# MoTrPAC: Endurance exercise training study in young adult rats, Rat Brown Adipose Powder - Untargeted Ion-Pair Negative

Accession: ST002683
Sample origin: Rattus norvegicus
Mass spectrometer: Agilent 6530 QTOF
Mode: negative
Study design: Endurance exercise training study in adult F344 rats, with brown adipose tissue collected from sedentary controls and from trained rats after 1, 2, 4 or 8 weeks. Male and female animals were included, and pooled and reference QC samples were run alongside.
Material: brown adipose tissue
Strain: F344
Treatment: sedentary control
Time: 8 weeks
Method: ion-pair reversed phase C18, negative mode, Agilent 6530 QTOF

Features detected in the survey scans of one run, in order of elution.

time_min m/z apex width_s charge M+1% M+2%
9.31 1057.194 6.3e3 5 - - -
9.31 1079.174 3.5e3 4 - - -
9.31 868.139 2.9e3 7 - - -
9.31 431.033 2.3e3 7 - - -
9.31 931.133 2.3e3 6 - - -
9.33 635.123 7.3e3 6 1 33 -
9.33 633.127 5.8e3 5 1 27 -
9.33 837.089 5.0e3 5 - - -
9.33 720.098 3.0e3 5 - - -
9.33 322.045 2.4e3 6 - - -
9.34 689.048 7.0e3 5 - - -
9.34 815.107 3.6e3 4 1 42 28
9.34 783.093 3.1e3 5 - - -
9.34 711.030 2.6e3 4 - - -
9.34 805.078 2.4e3 5 - - -
9.36 798.065 6.5e3 5 1 33 -
9.36 626.053 5.7e3 5 1 33 -
9.36 1179.195 5.4e3 5 1 49 -
9.36 1192.106 5.1e3 3 - - -
9.36 756.986 4.4e3 4 - - -
9.36 820.050 3.5e3 5 - - -
9.36 665.990 3.3e3 6 1 19 -
9.38 672.009 9.8e3 5 1 23 -
9.38 622.069 7.7e3 6 1 26 -
9.38 1170.124 7.1e3 5 1 44 -
9.38 1175.066 4.2e3 4 1 38 -
9.38 133.015 3.4e3 5 - - -
9.38 1177.198 2.3e3 5 - - -
9.39 839.091 6.4e3 9 1 29 11
9.41 650.030 3.8e3 8 - - -
9.41 953.136 3.1e3 8 1 41 -
9.41 1010.074 2.6e3 5 1 66 -
9.41 839.287 2.1e3 7 - - -
9.43 707.016 8.8e3 8 1 24 -
9.43 706.000 5.3e3 6 - - -
9.43 704.042 4.7e3 7 1 23 -
9.43 710.060 4.6e3 8 - - -
9.43 644.029 4.1e3 7 1 31 -
9.43 726.031 2.8e3 9 - - -
9.44 791.994 3.1e3 8 1 21 -
9.44 924.265 2.9e3 8 1 41 -
9.44 861.073 2.1e3 9 1 25 -
9.46 798.012 6.9e3 8 1 26 11
9.46 993.114 5.5e3 5 1 30 25
9.46 1142.119 4.6e3 5 1 59 -
9.46 1164.101 4.3e3 5 - - -
9.46 975.118 2.8e3 8 1 39 -
9.46 967.968 2.1e3 7 - - -
9.48 1015.097 4.0e3 5 1 43 34
9.48 882.989 3.2e3 8 - - -
9.48 1037.079 3.0e3 4 - - -
9.48 614.132 2.6e3 4 - - -
9.48 524.113 2.3e3 6 - - -
9.49 174.041 3.5e3 5 1 14 -
9.49 408.014 3.1e3 7 - - -
9.49 259.018 3.1e3 5 - - -
9.49 782.144 2.6e3 8 1 33 -
9.51 663.086 3.4e3 5 - - -
9.53 698.122 5.2e3 6 1 27 -
9.53 272.089 3.4e3 5 - - -
9.53 354.044 2.9e3 7 - - -
9.56 673.052 7.9e3 6 1 26 -
9.56 695.034 3.8e3 6 - - -
9.56 610.057 3.6e3 6 - - -
9.56 217.003 3.2e3 37 - - -
9.58 225.927 3.0e3 12 - - -
9.58 468.096 3.0e3 6 1 37 -
9.59 467.092 5.3e3 6 - - -
9.59 130.945 2.7e3 23 - - -
9.59 141.017 2.4e3 16 - - -
9.59 703.063 2.3e3 6 - - -
9.59 486.877 2.3e3 11 - - -
9.59 640.068 2.3e3 5 - - -
9.61 161.914 3.4e3 11 - - -
9.61 143.992 2.2e3 14 - - -
9.61 115.920 2.1e3 4 - - -
9.63 431.034 2.4e3 15 - - -
9.64 750.002 9.5e3 8 1 20 7
9.64 919.959 3.6e3 6 1 18 -
9.64 404.150 2.7e3 11 - - -
9.64 576.076 2.6e3 8 - - -
9.64 743.985 2.4e3 7 - - -
9.66 682.128 8.8e3 12 1 25 -
9.66 1183.081 6.3e3 6 1 49 -
9.66 659.009 5.9e3 6 1 26 -
9.66 834.980 4.0e3 7 1 22 -
9.66 1155.085 3.9e3 5 1 43 -
9.66 662.049 2.8e3 7 - - -
9.66 905.129 2.8e3 6 1 40 -
9.66 1177.068 2.7e3 5 1 42 28
9.66 927.112 2.5e3 6 1 38 -
9.66 876.257 2.1e3 8 1 52 -
9.68 656.032 2.6e3 5 - - -
9.68 382.101 2.2e3 6 - - -
9.69 810.050 6.4e3 6 1 29 -
9.69 687.052 3.6e3 7 1 26 23
9.69 832.034 3.3e3 5 - - -
9.71 1001.089 5.2e3 5 - - -
9.71 1023.071 3.1e3 4 1 40 -
9.71 207.015 2.6e3 7 - - -
9.73 962.067 5.0e3 5 1 43 -
9.73 160.045 4.8e3 4 - - -
9.73 245.022 4.2e3 5 - - -
9.73 242.047 2.8e3 4 - - -
9.73 115.004 2.7e3 4 - - -
9.74 487.974 4.9e3 5 - - -
9.74 509.954 3.2e3 5 - - -
9.74 424.979 2.7e3 5 - - -
9.74 526.996 2.3e3 7 - - -
9.74 678.096 2.1e3 9 1 35 -
9.77 59.015 7.4e3 6 - - -
9.77 137.038 5.0e3 6 - - -
9.77 369.276 4.1e3 7 1 23 -
9.77 363.160 3.2e3 5 - - -
9.77 375.225 2.3e3 7 - - -
9.77 119.036 2.2e3 9 - - -
9.77 222.016 2.1e3 4 - - -
9.79 764.050 9.2e3 4 - - -
9.79 849.025 3.4e3 4 1 46 -
9.79 1146.070 2.3e3 4 - - -
9.81 1017.961 5.8e3 4 1 22 -
9.81 1051.947 3.6e3 5 - - -
9.81 996.008 2.2e3 5 - - -
9.82 938.001 1.0e4 4 1 32 -
9.82 455.057 5.9e3 4 1 20 -
9.82 1057.951 3.8e3 4 - - -
9.82 670.047 2.2e3 5 1 38 -
9.82 216.910 2.1e3 5 - - -
9.84 1001.985 5.5e3 4 - - -
9.84 1121.932 2.1e3 4 - - -
9.86 194.928 9.6e3 6 - - -
9.86 904.017 7.9e3 4 1 35 21
9.86 800.033 3.7e3 5 - - -
9.87 806.049 9.7e3 5 1 24 9
9.87 696.144 9.0e3 13 1 36 -
9.87 765.062 4.1e3 8 - - -
9.87 925.997 2.9e3 5 - - -
9.87 760.069 2.9e3 6 - - -
9.87 424.126 2.5e3 6 1 34 -
9.89 662.102 9.6e3 6 1 25 -
9.89 725.098 4.7e3 6 1 30 -
9.89 749.094 3.9e3 6 1 25 -
9.89 768.103 2.9e3 6 1 33 -
9.89 1011.180 2.8e3 7 1 52 -
9.89 891.024 2.8e3 5 1 40 -
9.91 771.077 9.8e3 6 1 21 -
9.91 1004.113 6.2e3 5 1 35 13
9.91 540.054 5.4e3 7 1 19 -
9.91 1026.094 4.5e3 5 1 33 -
9.91 1189.115 2.1e3 6 1 50 -
9.92 441.041 5.6e3 7 - - -
9.92 338.990 5.1e3 7 1 18 -
9.92 523.990 4.4e3 7 1 19 -
9.92 1157.091 3.7e3 5 1 35 -
9.92 787.999 3.3e3 6 1 46 34
9.92 772.076 3.2e3 9 - - -
9.92 1089.130 3.0e3 6 1 46 -
9.92 1129.098 2.7e3 6 - - -
9.92 545.974 2.4e3 7 - - -
9.94 657.058 8.8e3 6 1 21 -
9.94 1021.091 8.6e3 5 1 35 14
9.94 530.007 3.3e3 6 - - -
9.94 526.967 2.7e3 7 - - -
9.94 969.099 2.6e3 5 1 29 -
9.94 679.039 2.3e3 8 - - -
9.94 1111.113 2.1e3 4 - - -
9.94 614.928 2.1e3 8 1 26 -
9.96 532.982 1.0e4 7 1 15 -
9.96 897.015 7.8e3 6 1 30 11
9.96 594.062 5.7e3 5 1 19 -
9.96 918.998 3.3e3 5 1 35 -
9.96 1043.072 2.5e3 5 1 37 -
9.97 780.035 4.4e3 5 1 21 -
9.97 617.959 4.3e3 8 1 17 -
9.97 553.903 2.3e3 5 - - -
9.99 353.005 5.1e3 6 - - -
10.01 640.030 2.4e3 5 - - -
10.02 609.129 6.8e3 11 1 28 -
10.02 191.020 5.3e3 9 - - -
10.02 275.998 2.5e3 5 - - -
10.04 805.145 8.9e3 5 1 47 23
10.06 1089.185 4.2e3 6 1 46 -
10.06 1111.168 2.8e3 6 1 50 -
10.06 769.117 2.2e3 7 1 31 -
10.07 706.122 5.7e3 7 1 29 19
10.07 389.079 4.2e3 5 - - -
10.09 791.097 3.1e3 6 1 30 21
10.11 493.107 8.1e3 6 1 27 16
10.12 457.603 4.3e3 6 2 43 -
10.12 960.176 3.6e3 6 1 52 28
10.12 605.134 3.1e3 6 1 26 -
10.14 803.838 4.3e3 12 1 27 -
10.14 371.105 3.0e3 5 - - -
10.14 443.124 2.3e3 5 - - -
10.19 399.100 8.6e3 5 1 17 -
10.19 964.230 3.5e3 6 1 45 22
10.19 338.990 3.1e3 7 - - -
10.21 455.098 6.4e3 6 1 23 -
10.21 644.146 4.1e3 5 1 30 -
10.21 219.978 2.2e3 23 - - -
